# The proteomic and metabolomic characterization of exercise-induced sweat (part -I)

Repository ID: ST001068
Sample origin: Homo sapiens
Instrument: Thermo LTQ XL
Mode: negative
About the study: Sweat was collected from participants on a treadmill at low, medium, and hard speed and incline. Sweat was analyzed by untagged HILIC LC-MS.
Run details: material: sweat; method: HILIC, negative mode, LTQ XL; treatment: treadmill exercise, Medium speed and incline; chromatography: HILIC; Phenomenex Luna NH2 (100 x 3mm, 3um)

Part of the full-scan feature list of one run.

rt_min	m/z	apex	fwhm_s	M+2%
6.45	146.046	1.2e6	2	-
6.45	191.020	1.3e5	2	-
6.45	128.036	1.2e5	3	-
6.45	134.050	1.3e5	2	-
6.46	151.057	7.7e4	2	-
6.49	186.818	3.0e4	2	-
6.51	154.063	1.4e6	5	-
6.52	222.051	4.0e4	3	-
6.54	318.143	3.9e4	3	-
6.54	309.133	3.3e4	3	-
6.54	121.030	2.5e4	1	-
6.54	163.074	5.8e5	5	-
6.55	162.070	2.8e4	3	-
6.60	132.031	2.2e6	3	-
6.60	191.020	6.9e4	3	-
6.60	137.041	1.6e6	3	-
6.60	136.039	5.0e4	2	-
6.61	115.004	2.8e4	2	-
6.63	123.062	3.0e4	3	-
6.65	161.057	7.9e4	2	-
6.66	131.047	5.4e4	2	-
6.67	100.961	2.7e4	3	-
6.67	121.030	3.1e4	8	-
6.69	123.062	2.5e4	1	-
6.70	186.798	3.3e4	3	-
6.72	129.056	2.6e4	4	-
6.74	194.928	6.2e5	2	-
6.74	196.923	5.0e4	2	-
6.76	123.062	2.5e4	2	-
6.78	191.020	6.6e4	2	-
6.79	121.030	3.2e4	7	-
6.83	129.056	2.6e4	4	-
6.84	203.067	5.2e4	1	-
6.84	233.079	5.2e4	1	-
6.84	186.812	2.6e4	6	-
6.92	129.056	2.7e4	4	-
6.95	121.030	3.3e4	9	-
7.00	186.809	3.1e4	3	-
7.02	137.036	2.3e4	1	-
7.03	129.056	2.7e4	5	-
7.07	135.030	5.1e4	6	-
7.07	121.030	3.1e4	2	-
7.10	186.798	3.4e4	2	-
7.12	129.056	2.4e4	4	-
7.12	123.062	3.1e4	1	-
7.13	128.036	3.9e4	4	-
7.19	186.793	3.5e4	2	-
7.21	219.110	4.0e5	3	-
7.21	173.105	9.6e5	3	-
7.21	183.113	6.4e5	3	-
7.21	229.119	3.4e5	3	-
7.23	247.031	3.7e5	3	-
7.23	121.030	3.1e4	10	-
7.23	249.027	2.6e4	2	-
7.26	186.801	3.3e4	2	-
7.27	129.056	3.2e4	6	-
7.28	128.036	3.7e4	5	-
7.28	123.062	3.5e4	1	-
7.28	225.099	4.1e4	2	-
7.35	247.031	2.4e4	1	-
7.36	241.095	4.7e4	6	-
7.36	128.036	2.6e4	2	-
7.40	186.794	2.4e4	2	-
7.41	123.062	3.3e4	1	-
7.41	121.030	2.3e4	2	-
7.42	129.056	2.8e4	5	-
7.42	128.036	3.0e4	4	-
7.45	283.105	5.3e4	2	-
7.45	186.803	2.8e4	1	-
7.45	154.063	3.8e4	8	-
7.48	121.030	2.7e4	4	-
7.52	186.813	2.8e4	2	-
7.54	211.084	5.0e4	3	-
7.55	128.036	2.8e4	10	-
7.55	129.056	3.4e4	9	-
7.63	166.015	2.0e4	4	-
7.63	186.805	2.9e4	2	-
7.67	123.061	2.0e4	2	-
7.71	128.036	3.2e4	2	-
7.72	186.810	2.4e4	1	-
7.76	121.030	3.3e4	13	-
7.77	129.056	2.7e4	3	-
7.80	180.974	2.2e4	2	-
7.80	123.062	2.0e4	1	-
7.82	129.056	2.3e4	2	-
7.82	186.795	4.1e4	3	-
7.86	186.810	3.1e4	4	-
7.86	128.036	2.3e4	2	-
7.92	128.036	2.8e4	2	-
7.95	129.056	2.4e4	2	-
7.97	128.036	3.2e4	2	-
8.03	128.036	2.3e4	6	-
8.03	186.814	2.8e4	3	-
8.05	121.030	3.7e4	29	-
8.05	129.056	2.4e4	1	-
8.12	160.976	5.7e4	4	-
8.14	158.979	3.4e5	8	-
8.14	114.989	4.9e4	5	-
8.17	129.056	2.4e4	4	-
8.30	128.960	6.4e4	5	-
8.30	128.036	2.1e4	2	-
8.32	135.030	5.1e4	7	-
8.34	118.051	4.3e4	5	-
8.38	100.961	2.4e4	2	-
8.38	109.041	2.3e4	2	-
8.40	118.051	4.3e4	5	-
8.40	129.056	3.2e4	11	-
8.42	136.052	2.3e4	3	-
8.44	128.036	2.3e4	4	-
8.44	166.015	2.2e4	1	-
8.48	121.030	3.0e4	8	-
8.51	158.979	2.9e4	3	-
8.53	186.820	2.3e4	2	-
8.55	129.056	3.4e4	5	-
8.55	128.035	2.7e4	2	-
8.59	166.015	2.2e4	2	-
8.61	128.036	2.0e4	2	-
8.67	129.056	2.4e4	1	-
8.68	109.041	2.2e4	3	-
8.71	158.979	1.9e4	2	-
8.72	129.056	3.0e4	4	-
8.78	109.041	2.2e4	4	-
8.79	129.056	2.4e4	3	-
8.81	186.799	2.9e4	1	-
8.86	186.825	2.4e4	3	-
8.89	107.025	2.1e4	2	-
8.91	129.056	2.9e4	20	-
8.93	186.815	2.9e4	4	-
8.95	186.792	2.5e4	2	-
8.96	109.041	1.9e4	2	-
9.04	109.041	3.1e4	2	-
9.08	121.030	3.5e4	41	-
9.12	118.051	3.0e4	13	-
9.15	109.041	2.1e4	1	-
9.18	107.045	2.3e4	2	-
9.18	107.025	1.8e4	1	-
9.22	135.030	3.6e4	27	-
9.22	107.026	1.8e4	2	-
9.23	128.035	2.1e4	4	-
9.25	136.052	2.4e4	3	-
9.26	186.807	2.6e4	2	-
9.31	109.041	3.1e4	11	-
9.32	186.790	2.5e4	2	-
9.32	118.052	3.9e4	3	-
9.33	186.818	2.2e4	3	-
9.36	128.036	2.3e4	4	-
9.40	136.052	2.1e4	3	-
9.43	107.026	2.0e4	2	-
9.45	186.806	3.2e4	2	-
9.47	136.052	2.1e4	2	-
9.49	109.041	2.6e4	2	-
9.49	129.056	3.2e4	12	-
9.53	128.036	1.9e4	3	-
9.54	129.056	3.0e4	17	-
9.54	136.052	2.8e4	23	-
9.55	107.045	2.3e4	2	-
9.58	186.803	2.5e4	2	-
9.58	128.036	2.1e4	2	-
9.64	186.801	2.6e4	3	-
9.72	186.815	2.1e4	1	-
9.75	128.036	2.2e4	7	-
9.76	107.045	2.0e4	2	-
9.78	107.026	2.5e4	2	-
9.80	109.041	2.5e4	4	-
9.83	129.056	2.5e4	1	-
9.90	129.056	2.3e4	2	-
9.92	107.026	2.3e4	11	-
9.93	118.051	3.0e4	15	-
9.97	136.052	2.5e4	3	-
9.97	135.031	3.8e4	11	-
9.98	109.041	3.2e4	10	-
9.98	129.056	2.7e4	2	-
10.00	186.820	2.6e4	2	-
10.02	186.815	2.1e4	3	-
10.07	186.823	1.8e4	3	-
10.08	118.052	2.4e4	6	-
10.09	107.045	2.0e4	2	-
10.09	136.052	2.6e4	6	-
10.13	107.026	2.1e4	4	-
10.15	107.045	2.8e4	2	-
10.20	118.052	2.3e4	2	-
10.21	107.045	2.6e4	3	-
10.22	128.036	1.7e4	3	-
10.24	129.056	2.9e4	12	-
10.25	145.052	1.6e4	1	-
10.29	118.051	2.2e4	7	-
10.30	107.026	2.7e4	6	-
10.30	107.045	2.5e4	3	-
10.30	109.041	4.1e4	5	-
10.30	122.037	2.0e4	3	-
10.33	186.798	2.3e4	5	-
10.33	121.030	3.5e4	15	-
10.34	134.037	3.1e4	6	-
10.41	129.055	3.2e4	2	-
10.41	137.009	1.7e4	2	-
10.43	118.052	2.6e4	3	-
10.49	118.051	2.7e4	2	-
10.51	134.037	3.1e4	7	-
10.51	122.037	2.3e4	2	-
10.52	129.056	2.9e4	4	-
10.52	114.020	2.2e4	2	-
10.54	135.030	3.2e4	2	-
10.56	145.052	3.2e4	3	-
10.56	129.056	2.2e4	4	-
10.59	128.036	2.4e4	5	-
10.62	114.020	2.5e4	3	-
10.67	174.957	1.9e6	14	-
10.69	175.960	6.5e4	12	-
10.69	130.967	4.6e4	6	-
10.69	242.944	2.5e4	3	-
10.69	178.950	4.3e4	11	-
10.71	304.915	1.1e5	6	-
10.71	146.962	8.6e4	12	-
10.74	120.057	2.0e4	6	-
10.75	135.030	2.8e4	2	-
10.77	145.052	2.2e4	8	-
10.81	110.036	1.7e4	2	-
10.83	134.037	2.9e4	17	-
10.83	120.057	2.4e4	3	-
10.83	242.943	1.7e4	3	-
10.83	129.056	2.4e4	2	-
10.85	135.031	2.8e4	6	-
10.86	122.036	2.6e4	2	-
10.86	111.020	2.0e4	3	-
10.87	107.045	4.0e4	25	-
10.89	129.056	1.9e4	8	-
10.90	128.960	3.7e4	16	-
10.90	106.042	6.7e5	84	-
10.90	145.052	2.5e4	9	-
10.92	130.967	3.2e4	1	-
10.92	178.950	2.0e4	3	-
10.94	186.815	2.1e4	2	-
10.96	122.037	2.7e4	6	-
10.98	118.051	1.7e4	1	-
10.99	186.806	2.2e4	3	-
11.02	175.960	3.1e4	7	-
11.07	186.791	2.1e4	2	-
11.09	135.030	2.9e4	23	-
11.09	125.037	2.1e4	2	-
11.10	114.020	3.2e4	13	-
11.10	186.800	2.0e4	1	-
11.10	120.057	2.2e4	12	-
11.12	136.052	5.3e4	7	-
11.12	111.021	1.9e4	3	-
11.12	122.037	2.2e4	4	-
11.14	146.962	2.0e4	2	-
11.16	186.805	2.5e4	2	-
11.18	129.056	2.0e4	5	-
11.20	186.798	1.8e4	3	-
11.22	108.021	1.9e4	2	-
11.23	114.020	2.6e4	9	-
11.24	122.037	2.7e4	7	-
11.24	123.020	2.1e4	4	-
11.26	129.056	2.6e4	7	-
11.26	186.810	2.4e4	4	-
11.30	145.052	2.6e4	10	-
11.31	186.815	2.4e4	3	-
11.34	111.021	2.2e4	6	-
11.36	122.037	3.0e4	9	-
11.39	120.057	2.7e4	8	-
11.42	129.056	1.9e4	2	-
11.45	125.036	1.9e4	3	-
11.46	109.041	5.6e4	15	-
11.46	120.057	2.1e4	3	-
11.47	107.037	2.7e4	2	-
11.47	148.052	1.7e4	3	-
11.47	111.020	2.0e4	6	-
11.49	145.052	2.5e4	17	-
11.50	114.020	3.0e4	12	-
11.52	129.056	2.1e4	4	-
11.52	186.807	2.9e4	3	-
11.54	135.030	2.7e4	19	-
11.57	186.810	1.9e4	1	-
11.58	128.960	4.4e4	2	-
11.58	128.054	1.8e4	2	-
11.59	129.056	2.1e4	2	-
11.59	111.021	2.0e4	1	-
11.60	120.057	2.0e4	3	-
11.64	122.037	2.3e4	3	-
11.64	111.021	2.2e4	2	-
11.65	186.812	2.2e4	1	-
11.66	107.025	3.9e4	6	-
11.68	145.053	2.3e4	6	-
11.72	111.020	2.2e4	3	-
11.72	122.036	1.9e4	3	-
11.76	186.792	2.5e4	2	-
11.77	145.052	1.9e4	2	-
11.78	186.812	2.8e4	4	-
11.78	110.037	1.8e4	1	-
11.79	114.020	1.9e4	2	-
11.81	134.036	2.1e4	1	-
11.85	135.031	2.6e4	6	-
11.88	128.036	2.1e4	2	-
11.90	129.056	2.1e4	7	-
11.91	140.987	1.6e4	2	-
11.93	135.030	2.6e4	6	-
11.93	136.052	3.3e4	5	-
11.93	145.052	2.2e4	4	-
11.94	107.025	2.5e4	8	-
11.94	114.020	1.9e4	2	-
11.96	128.053	1.7e4	4	-
11.96	129.057	1.6e4	2	-
12.02	107.025	2.6e4	4	-
12.05	121.030	3.9e4	31	-
12.10	120.057	1.6e4	2	-
12.14	135.030	2.6e4	5	-
12.18	134.037	1.7e4	2	-
12.19	135.031	2.9e4	8	-
12.20	186.825	1.8e4	2	-
12.21	128.053	2.1e4	2	-
12.27	136.053	2.3e4	3	-
12.30	186.803	2.4e4	3	-
12.31	129.056	2.8e4	16	-
12.39	109.041	1.9e4	4	-
12.48	129.056	2.8e4	12	-
12.49	186.800	2.4e4	2	-
12.49	104.036	2.4e4	5	-
12.50	135.031	3.1e4	17	-
12.57	104.036	2.8e4	5	-
12.62	115.041	2.3e4	3	-
12.63	186.813	2.5e4	2	-
12.64	128.960	3.7e4	11	-
12.68	135.030	3.3e4	22	-
12.68	129.056	3.2e4	14	-
12.72	140.987	2.0e4	2	-
12.74	104.036	2.3e4	6	-
12.76	115.040	2.3e4	2	-
12.79	186.803	2.5e4	5	-
12.80	186.818	2.2e4	1	-
12.83	186.798	3.0e4	2	-
12.85	140.987	3.3e4	7	-
12.92	128.960	3.5e4	15	-
12.95	186.810	2.5e4	4	-
12.97	186.817	2.7e4	3	-
12.99	104.036	2.6e4	2	-
13.00	128.036	2.2e4	2	-
13.04	140.986	2.6e4	2	-
13.07	135.030	3.7e4	11	-
13.07	186.817	3.1e4	2	-
13.15	104.036	2.4e4	4	-
13.17	128.960	2.6e4	2	-
13.25	129.056	3.7e4	42	-
13.29	115.040	2.1e4	3	-
13.38	104.036	3.2e4	6	-
13.40	121.030	2.9e4	13	-
13.42	140.986	3.9e4	4	-
13.51	128.960	2.6e4	1	-
13.54	135.030	3.9e4	51	-
13.57	186.817	2.6e4	2	-
13.57	140.986	3.6e4	4	-
13.60	186.804	3.6e4	1	-
13.67	128.960	2.1e4	1	-
13.69	121.030	3.0e4	4	-
13.72	257.069	2.6e4	2	-
13.75	121.030	2.9e4	3	-
13.80	166.016	2.1e4	3	-
13.81	257.070	2.8e4	3	-
13.81	121.030	2.9e4	3	-
13.85	128.960	3.2e4	10	-
13.86	186.799	3.5e4	3	-
13.90	104.036	2.4e4	3	-
13.91	128.960	2.9e4	4	-
13.94	257.071	3.6e4	6	-
13.94	121.030	2.7e4	8	-
14.05	129.056	4.5e4	24	-
14.05	257.070	2.3e4	1	-
14.07	140.986	2.6e4	1	-
14.08	186.804	2.9e4	2	-
14.09	186.800	2.9e4	1	-
14.10	100.961	7.2e4	31	-
14.13	129.056	3.3e4	1	-
14.15	121.030	3.4e4	9	-
14.16	128.960	3.6e4	9	-
14.18	193.054	1.9e4	3	-
14.23	186.801	2.6e4	3	-
14.24	257.070	3.7e4	4	-
14.27	135.031	4.6e4	5	-
14.27	128.960	2.9e4	5	-
14.29	121.030	2.9e4	5	-
14.30	140.988	2.1e4	2	-
14.30	193.054	2.8e4	2	-
14.35	135.031	3.9e4	8	-
14.36	129.056	4.4e4	26	-
14.47	135.030	3.7e4	4	-
14.51	186.810	2.7e4	3	-
14.54	135.031	2.9e4	3	-
14.55	137.010	2.6e4	2	-
14.55	121.030	2.7e4	8	-
14.56	257.070	4.9e4	18	-
14.57	128.960	3.1e4	6	-
14.62	186.814	2.7e4	2	-
14.63	129.056	3.4e4	4	-
14.65	128.960	3.1e4	3	-
14.66	121.030	2.4e4	3	-
14.72	128.960	4.1e4	3	-
14.74	135.030	3.5e4	4	-
14.78	186.806	3.9e4	3	-
14.79	128.960	3.6e4	5	-
14.79	186.823	3.1e4	2	-
14.81	186.802	3.8e4	3	-
